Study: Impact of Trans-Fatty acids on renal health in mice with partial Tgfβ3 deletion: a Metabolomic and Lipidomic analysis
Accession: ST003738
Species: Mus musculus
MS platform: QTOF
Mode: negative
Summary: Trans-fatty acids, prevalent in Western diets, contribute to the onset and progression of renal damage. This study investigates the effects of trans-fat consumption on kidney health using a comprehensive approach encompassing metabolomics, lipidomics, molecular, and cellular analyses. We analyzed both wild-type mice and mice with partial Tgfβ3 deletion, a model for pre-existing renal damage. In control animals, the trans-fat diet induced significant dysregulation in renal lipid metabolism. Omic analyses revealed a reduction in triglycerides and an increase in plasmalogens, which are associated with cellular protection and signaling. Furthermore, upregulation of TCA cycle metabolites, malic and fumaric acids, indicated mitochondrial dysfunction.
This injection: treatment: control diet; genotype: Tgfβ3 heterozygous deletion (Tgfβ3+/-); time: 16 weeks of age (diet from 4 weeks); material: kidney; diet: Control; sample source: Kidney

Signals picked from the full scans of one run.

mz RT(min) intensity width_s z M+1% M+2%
1094.582 19.68 1.2e3 53 - - -
199.900 19.70 2.5e3 224 - - -
221.025 19.70 1.7e3 40 - - -
706.635 19.71 3.3e3 11 1 55 -
180.917 19.71 1.3e3 44 - - -
110.980 19.76 1.2e3 34 - - -
648.630 19.81 5.0e3 12 1 53 -
773.495 19.81 2.9e3 10 1 55 69
762.623 19.83 5.3e3 9 1 40 -
776.572 19.83 4.6e3 11 1 52 97
791.557 19.83 3.0e3 13 1 48 -
861.539 19.83 2.7e3 12 1 51 -
764.601 19.83 2.3e3 10 1 48 -
781.527 19.83 1.2e3 7 - - -
1080.722 19.90 2.2e3 16 1 68 -
1171.212 20.01 1.2e3 164 1 110 58
295.991 20.03 1.7e3 203 - - -
147.940 20.05 1.2e3 11 - - -
830.475 20.08 1.2e3 8 - - -
813.602 20.10 1.2e3 4 - - -
181.926 20.11 1.5e3 212 - - -
178.951 20.11 1.1e3 10 - - -
1103.142 20.13 1.3e3 152 - - -
521.992 20.18 1.8e3 176 - - -
376.949 20.23 1.2e3 75 - - -
293.987 20.25 2.4e3 265 - - -
1102.142 20.25 1.7e3 185 - - -
129.867 20.25 1.7e3 164 - - -
136.863 20.25 1.2e3 56 - - -
254.936 20.26 3.7e3 237 - - -
607.039 20.26 1.9e3 286 - - -
355.029 20.28 3.1e3 223 1 28 -
666.064 20.28 1.2e3 278 - - -
188.944 20.30 1.4e3 10 - - -
310.966 20.31 2.0e3 15 - - -
534.019 20.33 1.5e3 240 - - -
720.651 20.36 1.5e3 9 1 67 -
413.002 20.36 1.3e3 159 - - -
740.678 20.38 1.2e3 22 1 59 -
385.981 20.40 4.1e3 279 1 28 -
878.088 20.41 1.2e3 194 - - -
236.949 20.43 1.2e3 38 - - -
708.652 20.45 3.0e3 14 1 54 -
459.003 20.45 2.7e3 274 - - -
1189.165 20.46 1.4e3 172 - - -
744.049 20.50 1.4e3 235 - - -
143.938 20.50 1.3e3 31 - - -
329.959 20.50 1.1e3 42 - - -
533.021 20.51 2.0e3 283 - - -
1184.192 20.51 1.6e3 167 1 116 -
255.010 20.53 1.5e3 187 - - -
191.930 20.53 1.2e3 22 - - -
1187.188 20.55 1.2e3 162 - - -
1177.160 20.60 1.4e3 175 - - -
671.029 20.61 1.2e3 58 - - -
1198.188 20.63 2.2e3 169 - - -
1191.159 20.63 1.2e3 142 - - -
1174.166 20.65 1.6e3 157 1 103 -
110.978 20.65 1.5e3 16 - - -
1178.155 20.66 1.2e3 136 - - -
1170.210 20.66 1.2e3 166 - - -
308.859 20.66 1.2e3 44 - - -
1200.187 20.70 2.2e3 163 - - -
180.916 20.71 1.5e3 27 - - -
1190.160 20.73 1.7e3 156 - - -
1188.169 20.73 1.6e3 162 - - -
670.029 20.76 1.4e3 241 - - -
157.931 20.76 1.2e3 62 - - -
299.935 20.78 3.3e3 239 - - -
1199.189 20.78 2.3e3 161 - - -
873.705 20.78 1.8e3 55 1 60 -
1201.186 20.78 1.5e3 183 1 80 -
215.866 20.78 1.2e3 13 - - -
166.923 20.78 1.2e3 25 - - -
188.933 20.81 1.3e3 27 - - -
888.118 20.81 1.2e3 409 - - -
336.870 20.85 1.7e3 30 - - -
329.029 20.85 1.3e3 209 - - -
310.964 20.86 2.2e3 319 - - -
225.916 20.86 1.2e3 123 - - -
92.902 20.86 1.1e3 69 - - -
70.999 20.88 1.6e3 8 - - -
96.939 20.88 1.3e3 40 - - -
180.915 20.90 1.5e3 27 - - -
722.667 20.91 2.8e3 15 1 62 -
374.955 20.91 2.2e3 199 - - -
219.967 20.91 2.2e3 307 - - -
1176.161 20.91 1.9e3 152 - - -
256.934 20.93 1.7e3 242 - - -
460.001 21.00 1.7e3 276 - - -
375.951 21.01 3.8e3 173 - - -
447.975 21.01 2.8e3 236 - - -
220.976 21.03 4.6e3 347 - - -
341.109 21.06 1.5e3 784 - - -
596.009 21.08 1.7e3 196 - - -
449.971 21.08 1.3e3 222 - - -
328.956 21.10 3.0e3 188 - - -
1186.189 21.11 1.8e3 160 - - -
301.932 21.11 1.6e3 238 - - -
147.964 21.13 3.0e3 381 - - -
265.972 21.13 2.3e3 292 - - -
814.100 21.16 1.3e3 391 - - -
172.867 21.21 1.6e3 90 - - -
152.898 21.21 1.4e3 11 - - -
291.884 21.28 1.4e3 108 - - -
353.859 21.28 1.3e3 84 - - -
1248.185 21.31 1.4e3 132 - - -
294.994 21.33 4.6e3 331 - - -
206.942 21.33 1.2e3 26 - - -
188.933 21.35 1.9e3 49 - - -
1251.179 21.35 1.3e3 124 - - -
444.019 21.35 1.2e3 7 - - -
128.932 21.36 1.2e3 58 - - -
489.828 21.38 1.3e3 62 - - -
1250.180 21.41 1.8e3 132 - - -
340.985 21.43 1.4e3 237 - - -
248.884 21.43 1.4e3 70 - - -
303.861 21.43 1.2e3 249 - - -
768.710 21.45 1.2e3 23 - - -
178.950 21.45 1.2e3 48 - - -
188.947 21.46 1.7e3 49 - - -
412.999 21.46 1.5e3 136 - - -
120.939 21.46 1.3e3 81 - - -
233.947 21.50 1.2e3 30 - - -
550.799 21.50 1.1e3 70 - - -
1262.191 21.51 1.3e3 157 - - -
116.986 21.53 1.3e3 46 - - -
336.866 21.55 2.0e3 30 - - -
1249.184 21.55 1.4e3 145 - - -
1265.178 21.58 1.3e3 77 - - -
236.947 21.58 1.1e3 15 - - -
117.936 21.61 1.4e3 292 - - -
494.874 21.63 1.2e3 69 - - -
253.919 21.66 2.8e3 907 - - -
311.962 21.66 1.2e3 314 - - -
255.941 21.70 1.3e3 84 - - -
339.988 21.71 2.3e3 285 - - -
281.953 21.71 1.3e3 33 - - -
219.951 21.73 1.3e3 23 - - -
330.894 21.73 1.2e3 102 - - -
1258.211 21.76 1.5e3 155 - - -
248.882 21.76 1.2e3 8 - - -
1260.208 21.80 1.5e3 145 1 69 -
370.003 21.81 3.0e3 239 - - -
152.900 21.81 1.6e3 119 - - -
143.937 21.81 1.5e3 32 - - -
171.875 21.81 1.1e3 28 - - -
263.866 21.83 3.6e3 673 - - -
303.882 21.85 1.2e3 8 - - -
215.866 21.86 1.9e3 160 - - -
350.861 21.86 1.5e3 266 - - -
219.950 21.95 1.3e3 10 - - -
151.894 21.98 1.2e3 101 - - -
1259.212 22.00 1.5e3 139 - - -
248.884 22.00 1.3e3 126 - - -
191.001 22.00 1.2e3 42 - - -
305.863 22.02 1.7e3 158 - - -
1274.207 22.02 1.7e3 142 - - -
344.861 22.02 1.2e3 14 - - -
98.939 22.03 1.8e3 288 - - -
451.969 22.03 1.2e3 6 - - -
178.951 22.06 1.3e3 172 - - -
730.051 22.08 1.2e3 168 - - -
310.859 22.10 1.2e3 88 - - -
166.866 22.11 1.2e3 85 - - -
1272.207 22.13 1.6e3 139 - - -
309.858 22.15 1.4e3 433 - - -
151.895 22.17 1.2e3 22 - - -
180.915 22.18 1.8e3 7 - - -
1264.180 22.18 1.3e3 134 - - -
1275.206 22.18 1.3e3 142 - - -
289.936 22.18 1.2e3 99 - - -
236.949 22.18 1.2e3 9 - - -
233.945 22.20 1.4e3 40 - - -
94.995 22.20 1.2e3 64 - - -
295.990 22.22 1.5e3 108 - - -
1273.208 22.22 1.5e3 155 - - -
523.778 22.27 1.1e3 156 - - -
324.889 22.28 2.2e3 88 - - -
160.976 22.28 1.6e3 12 - - -
163.925 22.35 2.4e3 883 - - -
740.081 22.37 1.3e3 364 - - -
321.892 22.37 1.2e3 41 - - -
267.934 22.37 1.2e3 142 - - -
173.871 22.40 5.5e3 695 - - -
128.932 22.40 1.2e3 70 - - -
255.941 22.40 1.1e3 15 - - -
336.864 22.43 2.8e3 72 - - -
219.951 22.45 1.3e3 32 - - -
342.848 22.45 1.2e3 10 - - -
150.962 22.45 1.2e3 156 - - -
250.984 22.47 1.3e3 51 - - -
170.988 22.48 1.9e3 90 - - -
510.981 22.48 1.3e3 89 - - -
244.985 22.50 2.8e3 113 - - -
291.886 22.50 1.3e3 18 - - -
304.983 22.52 1.5e3 141 - - -
144.992 22.53 2.6e3 106 - - -
100.953 22.55 3.8e3 26 - - -
188.947 22.55 1.9e3 118 - - -
610.975 22.55 1.2e3 98 - - -
194.989 22.57 4.2e3 105 - - -
453.788 22.57 1.4e3 114 - - -
174.997 22.57 1.4e3 81 - - -
460.988 22.57 1.3e3 80 - - -
136.863 22.57 1.2e3 29 - - -
130.888 22.58 2.7e3 182 - - -
104.996 22.58 1.2e3 39 - - -
372.974 22.58 1.1e3 50 - - -
512.972 22.60 1.8e3 113 - - -
178.976 22.61 1.5e3 8 - - -
342.852 22.63 1.2e3 8 - - -
142.993 22.65 3.8e3 133 - - -
489.828 22.65 1.2e3 123 - - -
335.862 22.65 1.2e3 140 - - -
494.875 22.66 1.2e3 81 - - -
331.983 22.68 4.8e3 133 - - -
208.984 22.68 1.7e3 97 - - -
154.992 22.68 1.7e3 112 - - -
392.883 22.68 1.2e3 53 - - -
188.933 22.70 2.1e3 118 - - -
562.969 22.70 2.0e3 83 - - -
676.966 22.71 1.9e3 108 - - -
258.982 22.71 1.7e3 138 - - -
378.981 22.71 1.6e3 97 - - -
93.035 22.73 2.0e3 103 - - -
254.987 22.73 1.5e3 130 - - -
560.978 22.73 1.4e3 105 - - -
394.975 22.75 2.8e3 91 - - -
344.979 22.75 1.9e3 98 - - -
576.973 22.75 1.4e3 122 - - -
442.973 22.76 5.0e3 117 - - -
662.962 22.76 1.8e3 91 - - -
626.969 22.76 1.7e3 64 - - -
500.976 22.76 1.3e3 98 - - -
354.980 22.76 1.3e3 98 - - -
526.976 22.76 1.2e3 35 - - -
620.778 22.76 1.2e3 199 - - -
492.970 22.78 4.0e3 118 - - -
794.621 22.78 3.1e3 12 1 63 -
700.962 22.78 2.2e3 176 - - -
550.973 22.78 2.1e3 99 - - -
706.959 22.78 1.2e3 81 - - -
444.973 22.80 4.1e3 83 - - -
118.993 22.80 4.0e3 845 - - -
592.964 22.80 3.1e3 80 - - -
600.970 22.80 2.4e3 136 - - -
612.965 22.80 2.1e3 99 - - -
462.977 22.80 1.5e3 118 - - -
392.976 22.81 5.4e3 140 - - -
542.967 22.81 3.9e3 78 - - -
121.029 22.81 1.5e3 455 - - -
431.977 22.83 4.9e3 117 - - -
172.991 22.83 2.4e3 144 - - -
762.952 22.83 1.5e3 99 - - -
624.962 22.83 1.2e3 110 - - -
162.933 22.83 1.2e3 20 - - -
278.987 22.86 3.5e3 110 - - -
168.989 22.86 3.2e3 121 - - -
642.960 22.86 2.3e3 206 - - -
218.985 22.86 1.8e3 119 - - -
296.991 22.86 1.6e3 181 - - -
181.992 22.86 1.5e3 94 - - -
674.956 22.86 1.5e3 143 - - -
353.857 22.86 1.4e3 125 - - -
236.948 22.86 1.2e3 16 - - -
650.966 22.88 2.6e3 95 - - -
726.963 22.88 1.6e3 143 - - -
200.986 22.88 1.2e3 53 - - -
681.960 22.90 2.8e3 191 - - -
328.982 22.90 2.3e3 141 - - -
306.910 22.90 1.2e3 29 - - -
306.911 22.91 1.2e3 136 - - -
231.989 22.95 3.8e3 82 - - -
178.977 22.96 1.5e3 59 - - -
116.986 22.96 1.5e3 11 - - -
607.039 22.96 1.1e3 80 - - -
233.944 22.98 1.3e3 27 - - -
174.908 22.98 1.2e3 92 - - -
250.983 22.98 1.2e3 53 - - -
191.001 22.98 1.1e3 23 - - -
398.882 23.00 1.2e3 55 - - -
100.953 23.01 4.1e3 50 - - -
712.958 23.05 1.7e3 202 - - -
724.952 23.05 1.6e3 346 - - -
372.973 23.05 1.2e3 9 - - -
321.895 23.06 1.2e3 76 - - -
745.955 23.11 3.5e3 288 - - -
143.937 23.16 1.7e3 81 - - -
398.881 23.18 1.1e3 7 - - -
222.950 23.20 1.6e3 150 - - -
151.895 23.20 1.4e3 79 - - -
233.942 23.20 1.2e3 11 - - -
160.976 23.25 1.6e3 5 - - -
305.864 23.25 1.5e3 10 - - -
219.951 23.26 1.4e3 18 - - -
162.933 23.36 1.2e3 24 - - -
336.877 23.40 1.8e3 6 - - -
116.986 23.41 1.2e3 22 - - -
452.921 23.45 1.3e3 219 - - -
114.949 23.46 2.1e3 433 - - -
305.861 23.48 1.8e3 19 - - -
393.172 23.55 1.5e3 597 - - -
143.938 23.56 1.9e3 121 - - -
476.830 23.60 1.2e3 211 - - -
330.895 23.60 1.2e3 77 - - -
474.842 23.61 1.3e3 16 - - -
336.877 23.63 1.8e3 12 - - -
305.866 23.68 1.2e3 16 - - -
353.858 23.70 1.3e3 29 - - -
219.951 23.73 1.4e3 24 - - -
795.952 23.75 3.4e3 386 - - -
295.990 23.81 1.2e3 43 - - -
180.974 23.88 4.1e3 9 - - -
61.989 23.90 1.3e3 161 - - -
308.907 23.91 1.3e3 90 - - -
489.827 23.93 1.2e3 26 - - -
148.954 23.93 1.2e3 7 - - -
116.986 23.95 1.6e3 30 - - -
141.889 23.96 1.3e3 265 - - -
750.959 23.98 1.9e3 282 - - -
236.947 23.98 1.2e3 22 - - -
446.905 24.01 1.4e3 659 - - -
152.899 24.01 1.1e3 6 - - -
188.947 24.05 1.9e3 17 - - -
148.952 24.05 1.4e3 6 - - -
236.928 24.06 1.2e3 78 - - -
336.865 24.11 2.9e3 18 - - -
774.948 24.11 1.5e3 341 - - -
110.980 24.13 1.9e3 37 - - -
219.951 24.15 1.5e3 19 - - -
116.986 24.15 1.2e3 6 - - -
362.943 24.21 1.4e3 539 - - -
520.909 24.21 1.2e3 277 - - -
312.172 24.23 1.3e3 438 - - -
233.932 24.23 1.2e3 7 - - -
188.933 24.26 2.2e3 18 - - -
324.888 24.26 1.9e3 178 - - -
222.950 24.30 1.6e3 45 - - -
514.892 24.35 1.3e3 161 - - -
342.850 24.43 1.2e3 69 - - -
100.953 24.45 3.5e3 6 - - -
305.863 24.45 1.8e3 54 - - -
178.951 24.45 1.5e3 377 - - -
152.902 24.51 1.4e3 17 - - -
321.892 24.51 1.2e3 10 - - -
800.955 24.53 1.6e3 523 - - -
116.986 24.56 1.8e3 43 - - -
219.952 24.56 1.4e3 9 - - -
180.974 24.58 5.2e3 56 - - -
692.957 24.58 1.8e3 313 - - -
128.933 24.61 1.3e3 179 - - -
178.911 24.63 1.2e3 77 - - -
404.850 24.65 1.3e3 9 - - -
365.889 24.65 1.2e3 197 - - -
598.851 24.65 1.2e3 370 - - -
266.151 24.65 1.2e3 234 - - -
57.961 24.68 1.2e3 64 - - -
276.895 24.71 1.3e3 17 - - -
175.910 24.71 1.2e3 9 - - -
373.954 24.73 2.9e3 12 1 32 53
378.918 24.76 2.4e3 615 - - -
550.800 24.76 1.2e3 162 - - -
295.989 24.76 1.2e3 17 - - -
178.978 24.78 1.6e3 55 - - -
96.939 24.78 1.5e3 613 - - -
950.945 24.80 1.2e3 347 - - -
305.864 24.81 1.6e3 21 - - -
172.909 24.81 1.2e3 8 - - -
166.923 24.83 1.3e3 104 - - -
666.836 24.83 1.1e3 96 - - -
188.933 24.85 2.1e3 24 - - -
776.959 24.85 1.4e3 377 - - -
731.957 24.86 2.1e3 327 - - -
226.966 24.88 2.7e3 635 - - -
217.952 24.88 1.3e3 327 - - -
788.946 24.90 1.2e3 523 - - -
304.983 24.90 1.2e3 194 - - -
233.930 24.91 1.3e3 6 - - -
219.951 24.93 1.5e3 18 - - -
321.894 24.96 1.3e3 39 - - -
404.853 24.96 1.2e3 17 - - -
152.900 24.98 1.5e3 75 - - -
225.897 24.98 1.2e3 175 - - -
61.989 25.00 1.2e3 34 - - -
276.899 25.00 1.1e3 7 - - -
233.945 25.03 1.3e3 87 - - -
328.956 25.05 1.2e3 12 - - -
373.954 25.06 3.3e3 11 1 30 44
339.873 25.08 1.2e3 10 - - -
129.976 25.10 1.9e3 149 - - -
184.920 25.10 1.2e3 259 - - -
248.884 25.15 1.4e3 59 - - -
390.875 25.16 1.1e3 122 - - -
191.946 25.18 2.1e3 10 - - -
147.893 25.18 1.2e3 43 - - -
269.131 25.20 1.3e3 116 - - -
180.974 25.21 5.3e3 45 - - -
462.977 25.21 1.1e3 95 - - -
235.999 25.23 2.4e3 734 - - -
